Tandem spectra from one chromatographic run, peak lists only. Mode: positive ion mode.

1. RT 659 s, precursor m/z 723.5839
        Mass    Rel. Int.
=========================
    158.9651           28
    217.1000           42
    226.9508           45
    229.0975           27
    266.1596           26
    332.2865           26
    338.2008           28
    343.1859           26
    524.8231           43
    585.1391           35
    590.8774           29
    612.9273           30
    641.3607           29
    642.4040           28
    657.4988           28
    663.9243           27
    685.4245           47
    686.4391           28
    715.3770           28
    719.8186           35
    721.4923           53
    723.5850          999

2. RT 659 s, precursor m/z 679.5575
        Mass    Rel. Int.
=========================
    133.0874           47
    135.0029           42
    184.8946           50
    226.9481           61
    233.1793           44
    249.1313           37
    255.2280           42
    315.1816           40
    319.2794           42
    377.2677           43
    401.3488           39
    430.9100           42
    440.2422           53
    442.8812           42
    472.9019           59
    479.9438           43
    613.3320           65
    637.2237           42
    677.4717           52
    677.5103           65
    677.9153           39
    679.5611          999

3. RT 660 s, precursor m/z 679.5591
        Mass    Rel. Int.
=========================
    173.0809           56
    226.9504           55
    247.2072           22
    267.9678           27
    272.9691           22
    305.1500           37
    319.1263           23
    339.0503           25
    355.2355           24
    362.9291           25
    405.9189           24
    461.0401           25
    472.9004           23
    540.4626           22
    607.4747           23
    623.4522           28
    644.4836           30
    661.4339           27
    676.4788           25
    677.4611           27
    677.4951           37
    679.5594          999

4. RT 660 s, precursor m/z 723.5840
        Mass    Rel. Int.
=========================
    118.0755           42
    147.0773           50
    158.9648           48
    216.9274           46
    217.1063          107
    223.0288           47
    250.1343           41
    268.1894           50
    295.1885           46
    325.0735           44
    329.0977           42
    342.9534           47
    430.9110           56
    457.2659           53
    524.8317           51
    543.9105           43
    677.4849           48
    685.4391           49
    719.7536           47
    720.8163           62
    721.5107           50
    723.5836          999

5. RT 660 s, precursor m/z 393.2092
        Mass    Rel. Int.
=========================
    107.0871           58
    158.9640          153
    183.1154           44
    207.0696           46
    226.9466          116
    256.9604           55
    257.0753           52
    333.1903           44
    349.3445           47
    390.3564           44
    391.1942           85
    391.3125           41
    393.2102          999

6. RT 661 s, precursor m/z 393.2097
        Mass    Rel. Int.
=========================
     96.8956           36
    120.9934           53
    217.0739           43
    226.9508           93
    254.8844           43
    257.0783           45
    271.0946           38
    326.9060           42
    346.7897           34
    354.3768           48
    362.1975           38
    374.1656           50
    390.3326           34
    391.1115           41
    391.1823           37
    391.2372           24
    393.2092          999

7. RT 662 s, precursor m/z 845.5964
        Mass    Rel. Int.
=========================
     97.0583           17
    129.9882           17
    158.9661           21
    226.9546           17
    227.2023           76
    228.2012           34
    252.8759           20
    253.0669           15
    266.9846           21
    302.1707           15
    313.8400           16
    426.3100           15
    426.4703           17
    430.9170           31
    435.2988           19
    439.4973           20
    488.9232           16
    673.8889           17
    716.7449           15
    841.6591           50
    843.3130           17
    845.5959          999

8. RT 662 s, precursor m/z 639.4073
        Mass    Rel. Int.
=========================
    158.9687           68
    209.1136           62
    215.0991           63
    219.0342           79
    226.9525           99
    283.2586          178
    311.2961          112
    331.1986           64
    333.9607           69
    362.9283          103
    430.9077           83
    459.9166           68
    554.2822           64
    569.3102          174
    569.4871           72
    591.2753           96
    598.1850           63
    635.5282          268
    636.5359          397
    637.3773          121
    637.5416          137
    639.4050          999

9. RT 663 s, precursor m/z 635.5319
        Mass    Rel. Int.
=========================
    129.9883          101
    158.9634          264
    226.9527          633
    228.9588           55
    261.1408           61
    283.2577           86
    294.9385           64
    362.9264          438
    364.8730           57
    401.9283          108
    430.9130          253
    461.2795           56
    495.8350           56
    498.8954           81
    513.2650           55
    566.8811           70
    569.3188          172
    571.3318           55
    633.4156          177
    633.4265          127
    633.6039           58
    635.5319          999

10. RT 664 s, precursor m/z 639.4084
        Mass    Rel. Int.
=========================
    229.0822           78
    232.1014           86
    255.2257          128
    257.2348           75
    282.3274           83
    283.2646          159
    301.1717           84
    362.1369           75
    362.9280          123
    376.2011           93
    396.2095           81
    420.8867           75
    444.9690           91
    557.2612           84
    569.3205          255
    569.4492          146
    635.5370          106
    636.3768           99
    636.4271          119
    636.5361          148
    637.5397           86
    639.4066          999

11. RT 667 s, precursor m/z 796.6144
        Mass    Rel. Int.
=========================
    136.1131           13
    183.0888           13
    226.9495           13
    227.2005          999
    228.2041          233
    229.2050           34
    252.8710           19
    255.2322           32
    308.3331           14
    421.9091           13
    430.9106           16
    481.2657           15
    524.8315           16
    584.2833           14
    601.3953           16
    648.6854           14
    657.3773           15
    727.4649           40
    737.7212           14
    755.6078           13
    793.3687           14
    796.6188          493

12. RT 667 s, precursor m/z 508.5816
        Mass    Rel. Int.
=========================
    127.0419           46
    134.1097           39
    158.9603           41
    177.1035           39
    226.9550           55
    236.2471           48
    256.3004           59
    304.9838           41
    305.0950           41
    318.3133           46
    347.7883           40
    435.2127           41
    438.2375           45
    441.2942           77
    442.3051           58
    460.2166           77
    469.3204          108
    480.5376           40
    489.8402           38
    505.4145           38
    506.5289          152
    508.5803          999

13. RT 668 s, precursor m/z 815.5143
        Mass    Rel. Int.
=========================
    129.9272           74
    158.9692          105
    184.0731           72
    226.9550          159
    227.1979           77
    274.1218           90
    320.8633          120
    355.2775           80
    430.9088           80
    431.9016           75
    472.8983          118
    512.3286           74
    517.9479           77
    537.9080           93
    713.5161           84
    773.8083           84
    811.5647           90
    812.2143           74
    812.3958           79
    813.5029          156
    813.6102           95
    815.5121          999

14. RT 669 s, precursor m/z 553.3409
        Mass    Rel. Int.
=========================
    122.0981           97
    136.1126           86
    171.0607          160
    179.1002           95
    218.0689           86
    226.9440          162
    235.0486           91
    283.3178           82
    399.4443           91
    441.2166          112
    464.5160           88
    482.2655           84
    492.5506          171
    497.2769          540
    498.2835          460
    499.2970           82
    550.3536           84
    550.3966           82
    550.6306          248
    551.3517          999
    551.6209          175
    551.8384          153

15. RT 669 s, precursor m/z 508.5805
        Mass    Rel. Int.
=========================
    122.0970           38
    125.0216           46
    158.9773           38
    172.0592           37
    200.1036           38
    201.0704           42
    229.8568           42
    254.2823           48
    254.3157           45
    261.1339           43
    271.0780           42
    307.3228           49
    372.9766           40
    407.2185           50
    437.2305           53
    442.2998           62
    459.2250           43
    469.3297           58
    505.5192           50
    506.4468           43
    506.5315           97
    508.5801          999

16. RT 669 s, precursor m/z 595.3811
        Mass    Rel. Int.
=========================
    158.9648          128
    184.8846           52
    208.2050           50
    226.9511           85
    256.9026           52
    287.9732           61
    296.2910           60
    324.3274           83
    375.1977           51
    437.2148           62
    441.2149          145
    497.2799          217
    511.1696           65
    525.2847           90
    529.3272           62
    547.2847           54
    547.3406           67
    557.7686           54
    591.8973           52
    593.3621           92
    593.4642           60
    595.3788          999

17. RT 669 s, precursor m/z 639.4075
        Mass    Rel. Int.
=========================
    158.9661          105
    210.1191           68
    227.9477           65
    265.9662           86
    283.2620          142
    284.2717           63
    311.2970           97
    331.1657           65
    401.9463           68
    431.8422           64
    432.9168           71
    452.2909           67
    522.2899           76
    569.2975          109
    570.3311          107
    621.6705           69
    634.5173           68
    634.7228           67
    636.4137          133
    637.3810           83
    637.4313          150
    639.4068          999

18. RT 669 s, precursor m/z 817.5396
        Mass    Rel. Int.
=========================
    142.9368          108
    158.9615          120
    175.0666           90
    181.1222           95
    216.9124           81
    226.9480          171
    250.1213           86
    262.0997           86
    329.2561           95
    336.8070           81
    345.1013           88
    362.9323          131
    371.3640           83
    438.4991           81
    461.1677           92
    494.5674          155
    543.4131           83
    634.8733          119
    649.2458           84
    814.5134           97
    815.5127          999
    815.6182          115

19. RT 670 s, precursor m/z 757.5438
        Mass    Rel. Int.
=========================
    108.0807           10
    110.0523            8
    178.9802            8
    200.0950            8
    226.9486           14
    227.2029           17
    265.9560           15
    294.9519            9
    308.8177            8
    324.2946            8
    328.1589            9
    421.2330            9
    429.9496            8
    488.8738            8
    502.4813            8
    537.9333            8
    561.4027            9
    748.7977           10
    753.4778           19
    754.4874            9
    755.4478           56
    757.5417          999

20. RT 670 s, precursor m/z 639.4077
        Mass    Rel. Int.
=========================
    124.9014           92
    133.0854           72
    173.0839          100
    199.1277           80
    259.1178           76
    273.1888           86
    283.2620          156
    284.2496           78
    285.2773           78
    328.2490           69
    381.1810           78
    401.9378          114
    403.2278           70
    437.1645           69
    515.3038           89
    569.3175           83
    602.6559           78
    607.1838           70
    636.4272          228
    637.4354          118
    637.8901          125
    639.4055          999

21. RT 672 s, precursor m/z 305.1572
        Mass    Rel. Int.
=========================
    122.0949           34
    135.0028           40
    192.9061           44
    212.2408           48
    263.1288           43
    301.1337           32
    303.1068          111
    303.1429           48
    305.1579          999

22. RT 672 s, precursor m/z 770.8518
        Mass    Rel. Int.
=========================
    164.9217          123
    226.9512          999
    227.9600          118
    265.9641          222
    324.0085          111
    354.0734          121
    362.9263          263
    430.9202          323
    492.7859          128
    498.9023          468
    512.6743          152
    566.8854          275
    632.4642          116
    634.8728          234
    635.8823          121
    638.8720          123
    758.7715          123
    767.5529          116
    768.5425          121
    768.6166          154
    768.7731          133
    770.8554          364

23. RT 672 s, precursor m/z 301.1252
        Mass    Rel. Int.
=========================
    132.9870           75
    165.0163           75
    184.8882          138
    236.9904           79
    248.7574           96
    283.1695          118
    299.1064          108
    299.1869           81
    301.1239          999

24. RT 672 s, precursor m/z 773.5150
        Mass    Rel. Int.
=========================
    158.9624          233
    164.9141           82
    226.9518          405
    227.9521           94
    254.8463           85
    269.0341           84
    295.1952           80
    345.1905           80
    362.9245          139
    401.9318           95
    405.9388           80
    430.9156          231
    432.9171           79
    469.9273          159
    498.9007          192
    498.9418           82
    566.8950          234
    635.8828          127
    637.4341          107
    770.6128          110
    771.4828          999
    773.5190          530

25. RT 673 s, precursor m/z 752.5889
        Mass    Rel. Int.
=========================
     45.9228           36
    114.1318           42
    177.9330           30
    199.1702           80
    225.1888           45
    226.9493           75
    227.1583           38
    227.2000          999
    228.2041          130
    253.0670           33
    255.2319           75
    256.2356           57
    328.9207           32
    362.9235           32
    459.0208           30
    547.7510           32
    683.4191           36
    683.4589           46
    692.3132           40
    709.3663           38
    748.8356           30
    752.5861          621

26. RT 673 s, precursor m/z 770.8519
        Mass    Rel. Int.
=========================
    129.9882           69
    158.9022           68
    184.8890           71
    226.9513          999
    294.9384          105
    295.1815           67
    362.9287           83
    363.9344           93
    425.2628           75
    430.9108          188
    498.9016          247
    523.4738           69
    566.8860          146
    567.1907           63
    567.8992           83
    634.8727          319
    636.7910          104
    702.8621          199
    707.4560           76
    766.6556          112
    768.5306           68
    770.8475           91

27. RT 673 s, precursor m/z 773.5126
        Mass    Rel. Int.
=========================
    150.1279           86
    158.9634          408
    167.0937          114
    174.9404           88
    226.9505          560
    257.2507           86
    265.9580          143
    294.3137           88
    333.8953          107
    355.9447           90
    362.9316          210
    364.9337           92
    430.9098          185
    439.3486           93
    445.4730           84
    469.9220          120
    498.9016          128
    551.3342          105
    566.8879          147
    636.4225          118
    771.4839          999
    773.5027          366

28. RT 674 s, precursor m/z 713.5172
        Mass    Rel. Int.
=========================
    129.9887           14
    158.9721           12
    167.9897           14
    197.9664           12
    226.9505           23
    227.2026           14
    353.2564           13
    379.9110           14
    442.2639           17
    455.3044           12
    466.8687           12
    469.9356           15
    481.2555           16
    507.1447           13
    513.3524           13
    514.3599           15
    644.9159           16
    646.4887           12
    671.4214           18
    709.5517           14
    711.4279           64
    713.5140          999

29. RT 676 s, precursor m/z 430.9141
        Mass    Rel. Int.
=========================
    121.1025           85
    133.1771           56
    158.9642          170
    159.9648           65
    165.0925           59
    167.0340           68
    226.9508          999
    227.9610          145
    228.9613           77
    247.1145           61
    261.1234           71
    269.0888           85
    295.9402           62
    353.2227           82
    362.9250          144
    393.8072           58
    397.2191           67
    411.4336           73
    428.7200           86
    429.1668           90
    429.3161          222
    429.3948           74

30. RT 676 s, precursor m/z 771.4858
        Mass    Rel. Int.
=========================
    158.9624          236
    226.9512          714
    227.2009           80
    243.1136           88
    357.1537          110
    362.9234          241
    393.1085           73
    430.8203           83
    430.9148          197
    431.9162           96
    466.2239           75
    469.9297           75
    498.9034          252
    500.9019          153
    523.6179           73
    566.8879          217
    612.3928           83
    634.8766          103
    637.4120           91
    701.4024           85
    769.6619          100
    771.4824          999

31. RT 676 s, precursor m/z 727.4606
        Mass    Rel. Int.
=========================
    158.9614          173
    176.1186           61
    216.9091           61
    226.9516          131
    243.1322           62
    311.2986           74
    338.0238           76
    454.8501           68
    461.1796           61
    476.8945           83
    524.8257           87
    562.3409           79
    588.3571           73
    601.3856           65
    615.3514           71
    626.6196           65
    630.0070           94
    634.8820           74
    639.3782           74
    641.3525           74
    654.9316           71
    727.4586          999

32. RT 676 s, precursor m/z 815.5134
        Mass    Rel. Int.
=========================
    158.9586           55
    226.9505          293
    228.9550           58
    248.2107           82
    265.9540           56
    311.8431           64
    326.0743           82
    362.9216           55
    373.2488           62
    416.2760           77
    442.8710           61
    475.2878           59
    476.0343           71
    494.5723           64
    515.8998           68
    551.3886           58
    608.7879           59
    610.9197           78
    682.9744           92
    737.4522           69
    786.0432           58
    815.5112          999

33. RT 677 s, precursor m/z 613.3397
        Mass    Rel. Int.
=========================
    122.0998          101
    123.0962          101
    136.1100          169
    177.1078          116
    228.0404          101
    239.0944          110
    269.0020          152
    283.2603          211
    309.9937          122
    355.0704          301
    356.0717          112
    356.2854          107
    562.8083          101
    579.1103          145
    594.4556          103
    609.3969          118
    610.1749          137
    611.1832          183
    611.3394          251
    611.4263          105
    611.4404          133
    613.3368          999

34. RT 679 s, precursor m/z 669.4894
        Mass    Rel. Int.
=========================
    141.9245           27
    142.9340           33
    155.0293           27
    158.9617          116
    226.9508           55
    233.1447           30
    265.9646           48
    283.2645           46
    309.2795           46
    333.7632           26
    362.9230           82
    363.9026           26
    430.9106           33
    469.2991           57
    480.3296           27
    537.9231           32
    614.3887           38
    666.4362           36
    666.6044           70
    667.3994          146
    667.6146           31
    669.4874          999

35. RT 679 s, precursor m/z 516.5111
        Mass    Rel. Int.
=========================
    148.1174          115
    207.1289          101
    226.9473          260
    237.1642          104
    283.9438           97
    310.8245          101
    313.1904          138
    314.1210          104
    337.1642           97
    337.8406          101
    362.9238          203
    375.3625           99
    381.3008          104
    441.2987          246
    471.8010          117
    485.2712          101
    513.4116          106
    514.2767          127
    514.3233          166
    514.5347          260
    514.8105          104
    516.5061          999

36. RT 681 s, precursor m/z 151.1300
        Mass    Rel. Int.
=========================
     66.0294           90
     70.0412           79
    106.0658          112
    120.0810           94
    121.0890          134
    134.0970          417
    135.1028          999
    135.1253          189
    136.1020          167
    148.1518          123
    151.1290          571

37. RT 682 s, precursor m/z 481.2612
        Mass    Rel. Int.
=========================
    181.1171           69
    193.0969           87
    215.0905           69
    228.2306           66
    256.2620           69
    257.3019           85
    274.1180           74
    336.3292           81
    342.9645           74
    369.7899           67
    438.4679          111
    441.2943          265
    442.3056          102
    477.7833           69
    478.2468           80
    479.2112           78
    479.2592           76
    479.2940           81
    479.3245          144
    479.4117           85
    479.4814           71
    481.2639          999

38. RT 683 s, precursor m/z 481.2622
        Mass    Rel. Int.
=========================
    107.0913           75
    107.9663           57
    131.1345           56
    155.0697           86
    161.0926           52
    172.1718           53
    195.0962           48
    196.2014           49
    226.9549           57
    254.1448           64
    254.2400           58
    256.2617           51
    282.2774           60
    315.1673           64
    340.3595           49
    438.4663           73
    441.2991          208
    477.2833           66
    478.4319           65
    479.0590           62
    479.2499           56
    481.2620          999

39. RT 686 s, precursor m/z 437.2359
        Mass    Rel. Int.
=========================
    184.9266           46
    185.0809           46
    186.2199           58
    227.1730           49
    241.0795           40
    252.8767           55
    301.1298           49
    302.1841           51
    320.8593           45
    329.2380           41
    434.1841           40
    434.3000           42
    435.2055           45
    435.2807           57
    437.2351          999

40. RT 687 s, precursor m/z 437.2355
        Mass    Rel. Int.
=========================
    149.0253           40
    197.9867           39
    214.2099           37
    214.2501           40
    215.0846           35
    227.1974           39
    239.1432           37
    266.9816           40
    276.8035           39
    285.1570           36
    298.3463           39
    301.1825           33
    308.2137           37
    320.8653           58
    343.8681           35
    434.2850           36
    435.0707           33
    435.1791           56
    435.2271           67
    435.2843           92
    435.3680           36
    437.2367          999

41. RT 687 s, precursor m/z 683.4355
        Mass    Rel. Int.
=========================
    157.0063           50
    174.9352           51
    175.0356           47
    184.8918           49
    207.0381           52
    226.9496          105
    229.1124           52
    280.9781           48
    282.3174           54
    336.8112           48
    362.9264           48
    430.9375           52
    513.2334           58
    518.8305           56
    522.5955           49
    598.8817           51
    613.3450           60
    634.8716           55
    680.5707           52
    681.4216           68
    681.4783           81
    683.4340          999

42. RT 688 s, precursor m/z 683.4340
        Mass    Rel. Int.
=========================
    106.9532           46
    108.0779           42
    158.9624           69
    177.1348           50
    186.8861           39
    200.1009           49
    213.0519           37
    216.9214           44
    226.9548           53
    265.9709           92
    315.1776           39
    362.9218           58
    388.8476           41
    402.9408           51
    465.2201           37
    469.9232           38
    613.3455           85
    617.3593           38
    677.0182           38
    680.4600           43
    681.4357           45
    683.4330          999

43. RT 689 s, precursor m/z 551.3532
        Mass    Rel. Int.
=========================
    129.9882          142
    155.0744           80
    156.0898           84
    186.0762           87
    193.1189           75
    226.9467           75
    265.9580          117
    270.9799           79
    283.2845           74
    298.3460           75
    326.3736           89
    392.3937          120
    405.2389           80
    467.1410           90
    481.2610          209
    491.4039           85
    493.5403           85
    506.5698           85
    548.5707           82
    549.3402           90
    549.6002           84
    551.3543          999

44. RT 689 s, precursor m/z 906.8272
        Mass    Rel. Int.
=========================
    158.9637          317
    226.9507          999
    259.9198          108
    265.9629          196
    300.8954          116
    362.9273          417
    364.9240          112
    401.9330          155
    430.9126          231
    494.5770          174
    498.8956          198
    522.5793          139
    605.8859          129
    625.2587          121
    634.8792          204
    702.8652          268
    770.8594          149
    825.5120          178
    885.5370          123
    903.5693          351
    903.6411          114
    904.5757          419

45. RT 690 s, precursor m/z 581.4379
        Mass    Rel. Int.
=========================
    142.9339           29
    158.9613           23
    184.8858           17
    188.1038           18
    226.9478           32
    254.2876           16
    256.2676           15
    257.2660           16
    283.2570           14
    283.3140           14
    311.2109           14
    355.2344           17
    362.9277           23
    380.9166           17
    403.7232           16
    447.9077           15
    537.5745           15
    539.3182           17
    578.6060           45
    579.3505           56
    579.6192           18
    581.4365          999

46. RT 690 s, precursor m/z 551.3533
        Mass    Rel. Int.
=========================
    158.9609           70
    210.0351           74
    243.1199           72
    282.3156          135
    283.9710           75
    311.2039           80
    332.1692           77
    371.1141           90
    392.3868           82
    426.2021           82
    481.2599          374
    482.2751          104
    492.5415           75
    503.2873           70
    517.4924           74
    536.4983           82
    547.4421           74
    548.3599           74
    548.5723          140
    548.6104           79
    549.3550          107
    551.3526          999

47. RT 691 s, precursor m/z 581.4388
        Mass    Rel. Int.
=========================
    226.9498            6
    238.9213            5
    254.2872            5
    304.9758            6
    381.2651            6
    478.2918            6
    492.5577            7
    493.5576            8
    551.3228            8
    577.8239            5
    578.3836            7
    578.6212           21
    579.3528           22
    579.4827            6
    579.6342            7
    581.4382          999

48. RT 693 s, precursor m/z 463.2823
        Mass    Rel. Int.
=========================
    127.1493          461
    158.9634          999
    166.0867          315
    171.0688          369
    177.1269          346
    183.2042          331
    188.0962          307
    210.1136          446
    226.9497          668
    311.7035          461
    325.2349          331
    352.8051          346
    375.1249          430
    377.2081          361
    382.8974          369
    393.2137          737
    441.2070          331
    453.2993          307
    460.7964          307
    461.2301          331
    461.3015          461
    461.4777          307

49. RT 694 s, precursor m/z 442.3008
        Mass    Rel. Int.
=========================
     99.0428          144
    165.1340          130
    171.1312          130
    172.9848          138
    226.9454          104
    243.2851          115
    264.8945          135
    265.9608          127
    275.1238          173
    303.1576          118
    304.9761          112
    315.1778          101
    373.3384          109
    399.2141          101
    406.2115          124
    427.4163          124
    438.5105          109
    439.5025          291
    439.6532          127
    440.5175          161
    442.3018          999

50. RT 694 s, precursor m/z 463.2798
        Mass    Rel. Int.
=========================
    129.9858          217
    150.0229          236
    158.9645          438
    191.1049          231
    209.1854          212
    214.2153          221
    226.9485          999
    247.2120          241
    276.1610          221
    291.1770          197
    293.1726          261
    294.9350          212
    353.2234          261
    373.2149          251
    392.2021          217
    393.2035          640
    394.2066          217
    415.2335          320
    460.3240          221
    460.8086          231
    460.9924          207
    461.1682          212

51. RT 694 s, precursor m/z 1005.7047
        Mass    Rel. Int.
=========================
    226.9481          380
    228.2242           97
    263.2544           83
    265.9536           88
    311.9280          100
    313.1736           76
    362.9289           91
    419.1404           76
    430.9106          154
    430.9947           95
    441.3109           97
    498.9110          135
    521.8987           86
    522.6075          181
    566.8908          121
    637.4283           76
    702.8696          226
    770.8574           81
    770.9182           97
    907.6873           88
    908.4850           86
   1005.7053          999

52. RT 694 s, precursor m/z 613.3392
        Mass    Rel. Int.
=========================
    135.0050           94
    147.0636          114
    189.0881           95
    207.9466           75
    226.9451           73
    234.1858           81
    281.0536          143
    284.2733           77
    293.1740           73
    341.1161           72
    458.5598           79
    474.9025           92
    481.2996           72
    524.5483           79
    527.0903          103
    539.2501           95
    604.4019           72
    610.5876          118
    611.1891           88
    611.3333          121
    611.5027           90
    613.3428          999

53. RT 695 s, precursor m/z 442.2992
        Mass    Rel. Int.
=========================
    156.0896          484
    221.1924          536
    224.8810          371
    243.1296          463
    275.1093          989
    288.1488          463
    315.1632          433
    359.2374          608
    398.2598          443
    399.2304          381
    438.5141          453
    439.2352          381
    439.2729          278
    439.3730          494
    439.5028          783
    440.2368          319
    440.3487          412
    440.5013          638
    442.2985          999

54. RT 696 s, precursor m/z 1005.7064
        Mass    Rel. Int.
=========================
    158.9599           46
    159.9703           36
    216.9332           32
    226.9514          239
    255.2281           36
    294.9390           40
    359.8793           32
    362.9275          135
    364.9434           35
    428.9482           34
    430.9164           43
    498.9047           57
    522.5952           50
    524.8270           34
    566.8859           32
    634.8757           36
    702.8691           39
    734.2475           33
    771.3834           33
   1001.7299           35
   1003.6719           48
   1005.7050          999

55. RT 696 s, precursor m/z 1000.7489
        Mass    Rel. Int.
=========================
    226.9509          999
    227.2036          400
    252.8802          234
    255.2314          210
    256.2292          234
    282.8995          249
    362.9253          439
    404.2963          297
    458.9909          268
    460.8732          224
    544.3698          219
    566.8809          253
    669.2882          214
    702.8733          317
    755.3433          268
    829.5183          214
    843.2980          229
    864.7655          239
    867.9464          234
    879.9609          214
    946.2922          258
   1000.7454          482

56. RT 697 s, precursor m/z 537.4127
        Mass    Rel. Int.
=========================
    113.0522           44
    245.1109           46
    255.2819           39
    257.2701           42
    265.9624          115
    270.3188           45
    282.3253           47
    300.9819           46
    354.3321           41
    365.3674           38
    384.2072           44
    401.9384           44
    452.5075           42
    494.5311           52
    534.3494           38
    534.5916           56
    535.1962           37
    535.2751           58
    535.3276           78
    535.4644           74
    535.6022           50
    537.4111          999

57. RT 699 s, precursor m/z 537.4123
        Mass    Rel. Int.
=========================
    129.9927           89
    133.0854          102
    142.9414          111
    221.9715           91
    226.9544          173
    256.2646           95
    265.9611          257
    282.2834           84
    283.3176           86
    289.7963           80
    318.7879           84
    336.3248           89
    399.2969          102
    401.9338           84
    451.1569           91
    469.3419          124
    482.5417           84
    494.5287          106
    534.3723           84
    535.3213          286
    535.4691          128
    537.4131          999

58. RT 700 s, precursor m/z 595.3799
        Mass    Rel. Int.
=========================
    132.9935          107
    158.9641          116
    221.0885           62
    226.9523          203
    256.9692           72
    282.3281           74
    294.9277          123
    296.2999           62
    298.2972           62
    362.9236          245
    456.8369           66
    465.3091           70
    525.2955          231
    526.1989           65
    547.4514           70
    555.4557           66
    562.2986           66
    592.9379           67
    593.1850           63
    593.4027          101
    593.5389           63
    595.3807          999

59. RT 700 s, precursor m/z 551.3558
        Mass    Rel. Int.
=========================
    162.0153           79
    170.0909           84
    251.2743           79
    254.2835          108
    281.9355           81
    286.0811           88
    324.3624           89
    392.3854          139
    454.1375           83
    456.3201           79
    480.4958           83
    481.2626          248
    482.2744           93
    484.5091           88
    508.5308           83
    515.8095           98
    521.5752           83
    548.5792          150
    549.3156          120
    549.4460          450
    549.5837          125
    551.3557          999

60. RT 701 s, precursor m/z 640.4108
        Mass    Rel. Int.
=========================
    158.9620          103
    176.9384          106
    226.9529          260
    231.0891          159
    247.9193          117
    265.9640          150
    282.3166          101
    284.2628          108
    304.6799          110
    311.2956          101
    315.1838          103
    324.3286          244
    376.1229          117
    434.0072          122
    435.1067          110
    569.3119          143
    571.4443          192
    620.6620          176
    638.3942          143
    638.4401          174
    638.9005          103
    640.4121          999

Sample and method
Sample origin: Cyanobacteria
Mass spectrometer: maXis
Preparation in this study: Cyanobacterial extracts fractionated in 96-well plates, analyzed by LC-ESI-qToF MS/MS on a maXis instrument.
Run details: method: LC-ESI-qToF MS/MS, maXis
Dataset: Cyanobacteria
